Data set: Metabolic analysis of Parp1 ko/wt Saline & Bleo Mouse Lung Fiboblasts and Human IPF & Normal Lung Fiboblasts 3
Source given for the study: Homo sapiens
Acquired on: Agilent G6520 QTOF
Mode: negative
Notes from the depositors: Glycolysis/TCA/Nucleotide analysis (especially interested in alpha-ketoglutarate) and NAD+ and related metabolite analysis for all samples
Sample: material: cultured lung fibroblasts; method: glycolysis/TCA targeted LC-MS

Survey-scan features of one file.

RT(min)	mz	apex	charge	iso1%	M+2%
7.05	365.028	4.6e2	-	-	-
7.06	693.970	1.0e3	-	-	-
7.06	1043.047	4.9e2	-	-	-
7.10	305.019	7.5e2	-	-	-
7.10	999.022	6.1e2	-	-	-
7.10	152.936	5.1e2	-	-	-
7.10	1080.004	4.6e2	-	-	-
7.13	969.000	7.8e2	-	-	-
7.13	388.820	5.4e2	-	-	-
7.15	340.993	7.8e2	-	-	-
7.15	249.974	6.5e2	-	-	-
7.16	194.907	8.2e2	-	-	-
7.16	286.909	7.4e2	-	-	-
7.18	1034.991	6.4e2	-	-	-
7.18	756.983	5.0e2	-	-	-
7.18	201.035	4.7e2	-	-	-
7.19	293.177	5.9e2	-	-	-
7.21	223.020	7.5e2	-	-	-
7.21	115.039	4.7e2	-	-	-
7.23	999.015	7.3e2	-	-	-
7.23	994.027	7.3e2	-	-	-
7.23	249.158	4.6e2	-	-	-
7.24	345.086	6.6e2	-	-	-
7.26	357.928	7.3e2	-	-	-
7.26	286.913	5.7e2	-	-	-
7.26	325.019	5.7e2	-	-	-
7.26	276.932	5.4e2	-	-	-
7.26	150.934	5.0e2	-	-	-
7.26	365.030	4.8e2	-	-	-
7.28	176.988	1.0e3	-	-	-
7.28	225.080	4.7e2	-	-	-
7.29	417.073	8.6e2	-	-	-
7.29	211.066	5.4e2	-	-	-
7.29	242.175	4.9e2	-	-	-
7.31	305.020	9.4e2	-	-	-
7.31	227.128	8.9e2	-	-	-
7.34	271.085	8.9e2	-	-	-
7.34	757.979	7.4e2	-	-	-
7.34	174.990	7.3e2	-	-	-
7.36	1022.049	4.6e2	-	-	-
7.38	223.023	6.6e2	-	-	-
7.38	183.006	5.9e2	-	-	-
7.38	882.996	5.8e2	-	-	-
7.38	341.001	4.7e2	-	-	-
7.39	257.923	6.0e2	-	-	-
7.41	286.910	5.6e2	-	-	-
7.43	146.023	6.4e2	-	-	-
7.43	249.973	6.1e2	-	-	-
7.43	1010.022	5.1e2	-	-	-
7.43	180.997	5.0e2	-	-	-
7.43	209.930	4.6e2	-	-	-
7.44	469.359	8.6e2	-	-	-
7.44	281.244	8.0e2	-	-	-
7.44	177.038	7.3e2	-	-	-
7.44	709.941	6.6e2	-	-	-
7.44	884.006	6.6e2	-	-	-
7.44	152.934	4.8e2	-	-	-
7.46	262.060	7.3e2	-	-	-
7.48	232.922	9.6e2	-	-	-
7.48	194.904	6.9e2	-	-	-
7.48	209.065	6.0e2	-	-	-
7.48	1015.990	5.0e2	-	-	-
7.49	138.017	6.1e2	-	-	-
7.53	828.988	6.4e2	-	-	-
7.53	982.291	5.4e2	-	-	-
7.53	345.090	4.7e2	-	-	-
7.54	177.034	7.4e2	-	-	-
7.54	130.088	5.0e2	-	-	-
7.58	281.249	9.6e2	-	-	-
7.58	715.973	8.3e2	-	-	-
7.58	262.062	6.4e2	-	-	-
7.58	144.112	6.2e2	-	-	-
7.58	286.913	6.0e2	-	-	-
7.59	187.097	7.4e2	-	-	-
7.61	174.988	8.4e2	-	-	-
7.61	269.247	7.9e2	-	-	-
7.61	183.005	7.7e2	-	-	-
7.61	253.216	7.0e2	-	-	-
7.61	1080.006	5.5e2	-	-	-
7.61	481.968	4.8e2	-	-	-
7.63	138.021	5.3e2	-	-	-
7.63	130.993	4.9e2	-	-	-
7.64	298.998	6.3e2	-	-	-
7.64	469.940	4.9e2	-	-	-
7.66	136.935	6.4e2	-	-	-
7.66	365.031	6.2e2	-	-	-
7.68	235.178	8.1e2	-	-	-
7.68	984.998	6.4e2	-	-	-
7.68	151.048	6.3e2	-	-	-
7.68	286.910	5.6e2	-	-	-
7.69	232.925	9.7e2	-	-	-
7.69	154.998	4.8e2	-	-	-
7.71	330.919	1.1e3	-	-	-
7.71	177.043	9.5e2	-	-	-
7.71	455.348	6.2e2	-	-	-
7.71	449.102	4.6e2	-	-	-
7.73	137.025	5.9e2	-	-	-
7.73	211.061	5.8e2	-	-	-
7.73	134.046	5.7e2	-	-	-
7.74	305.016	9.4e2	-	-	-
